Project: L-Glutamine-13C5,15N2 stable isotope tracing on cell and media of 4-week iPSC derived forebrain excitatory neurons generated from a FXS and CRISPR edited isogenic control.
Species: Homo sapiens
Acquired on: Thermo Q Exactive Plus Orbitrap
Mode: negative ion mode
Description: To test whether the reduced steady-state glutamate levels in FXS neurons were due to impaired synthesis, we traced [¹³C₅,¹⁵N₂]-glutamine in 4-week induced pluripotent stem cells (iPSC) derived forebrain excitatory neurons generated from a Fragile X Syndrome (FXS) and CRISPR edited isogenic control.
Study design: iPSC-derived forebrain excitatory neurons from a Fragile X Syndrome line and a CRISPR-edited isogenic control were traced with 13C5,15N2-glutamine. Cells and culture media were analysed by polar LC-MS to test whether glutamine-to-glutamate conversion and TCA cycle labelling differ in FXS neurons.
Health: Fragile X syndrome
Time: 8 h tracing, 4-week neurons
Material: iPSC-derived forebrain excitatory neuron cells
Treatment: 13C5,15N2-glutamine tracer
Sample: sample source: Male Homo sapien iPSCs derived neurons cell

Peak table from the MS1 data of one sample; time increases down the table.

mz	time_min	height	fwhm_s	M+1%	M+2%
180.077	5.84	1.3e5	10	-	-
156.056	5.84	1.3e5	13	-	-
127.050	5.84	1.1e5	17	-	-
242.104	5.84	1.1e5	7	-	-
243.100	5.84	1.1e5	7	-	-
144.045	5.84	1.0e5	14	-	-
191.093	5.84	1.0e5	13	-	-
402.108	5.85	9.9e4	10	-	-
116.034	5.87	1.2e5	42	-	-
132.056	5.89	8.3e5	10	-	-
80.964	5.89	6.2e5	32	-	-
375.135	5.89	9.8e4	10	-	-
757.254	5.89	9.2e4	13	-	-
463.164	5.89	8.8e4	13	-	-
124.990	5.91	4.8e5	13	-	-
93.045	5.91	1.3e5	14	-	-
419.043	5.91	8.9e4	11	-	-
193.035	5.94	2.9e5	16	-	-
119.034	5.94	2.5e5	16	-	-
135.970	5.94	1.0e5	93	-	-
130.081	5.94	1.0e5	23	-	-
489.035	5.94	1.8e5	17	22	16
267.066	5.97	8.5e5	13	-	-
360.971	6.01	1.3e5	12	16	-
71.012	6.03	3.1e5	17	-	-
182.056	6.03	1.7e5	14	-	-
166.053	6.06	8.7e5	24	-	-
79.956	6.06	1.0e5	19	-	-
299.066	6.08	2.2e5	21	-	-
172.062	6.08	1.1e5	6	-	-
177.077	6.08	1.1e5	10	-	-
365.038	6.08	1.0e5	19	-	-
322.069	6.08	8.8e4	26	-	-
83.024	6.11	5.8e5	19	-	-
299.079	6.11	4.3e5	21	16	-
239.140	6.16	1.4e5	89	-	-
74.992	6.16	9.2e4	23	-	-
116.927	6.23	1.2e5	73	-	-
194.905	6.23	9.4e4	71	-	-
129.018	6.25	7.2e5	14	6	-
191.019	6.25	6.5e5	14	9	-
151.025	6.25	3.8e5	13	-	-
79.956	6.25	1.0e5	12	-	-
228.932	6.25	1.0e5	16	-	-
91.029	6.28	3.6e5	10	-	-
254.104	6.28	3.5e5	13	-	-
162.959	6.28	2.0e5	32	-	-
186.113	6.28	1.7e5	29	-	-
100.984	6.28	1.5e5	85	-	-
239.071	6.30	2.3e5	21	12	-
130.040	6.30	1.7e5	7	-	-
117.067	6.32	1.6e5	6	-	-
352.065	6.35	3.6e5	13	-	-
116.065	6.35	3.0e5	9	-	-
174.954	6.35	1.6e5	33	-	-
80.010	6.35	1.1e5	88	-	-
237.124	6.37	6.8e5	67	15	-
255.133	6.37	3.5e5	13	14	-
121.087	6.37	3.4e5	7	-	-
79.956	6.37	1.6e5	11	-	-
339.200	6.37	1.5e5	72	-	-
230.103	6.37	1.3e5	26	-	-
262.029	6.37	1.1e5	11	-	-
174.061	6.37	1.1e5	14	-	-
95.979	6.40	4.0e5	23	-	-
325.185	6.40	3.6e5	75	-	-
220.082	6.40	3.1e5	11	7	-
235.121	6.40	2.5e5	73	14	-
173.957	6.40	2.3e5	32	20	-
290.037	6.40	1.6e5	14	-	-
221.154	6.40	1.3e5	79	-	-
156.063	6.40	1.1e5	13	-	-
208.934	6.42	1.6e5	19	-	-
187.097	6.42	1.4e5	20	-	-
130.040	6.42	1.3e5	9	-	-
154.946	6.44	7.8e5	33	-	-
116.063	6.44	1.8e5	10	-	-
116.079	6.44	1.7e5	10	-	-
116.110	6.44	1.5e5	14	-	-
152.001	6.44	9.2e4	55	-	-
91.029	6.52	4.9e5	10	-	-
145.051	6.52	4.5e5	26	-	-
130.040	6.52	2.3e5	9	-	-
116.076	6.52	2.1e5	19	-	-
136.051	6.52	2.0e5	23	-	-
186.078	6.52	1.8e5	14	-	-
172.062	6.52	9.7e4	17	-	-
192.087	6.54	2.5e5	14	-	-
573.116	6.54	1.9e5	14	29	-
291.156	6.56	4.4e5	10	12	-
274.070	6.56	1.7e5	9	16	-
132.029	6.56	1.7e5	14	-	-
91.029	6.61	3.8e5	23	-	-
124.970	6.61	2.0e5	71	-	-
212.075	6.61	1.2e5	125	-	-
707.230	6.61	9.1e4	10	-	-
466.103	6.62	2.8e5	10	17	-
405.115	6.64	7.5e5	12	-	-
163.024	6.64	1.2e5	11	-	-
168.033	6.64	1.2e5	13	-	-
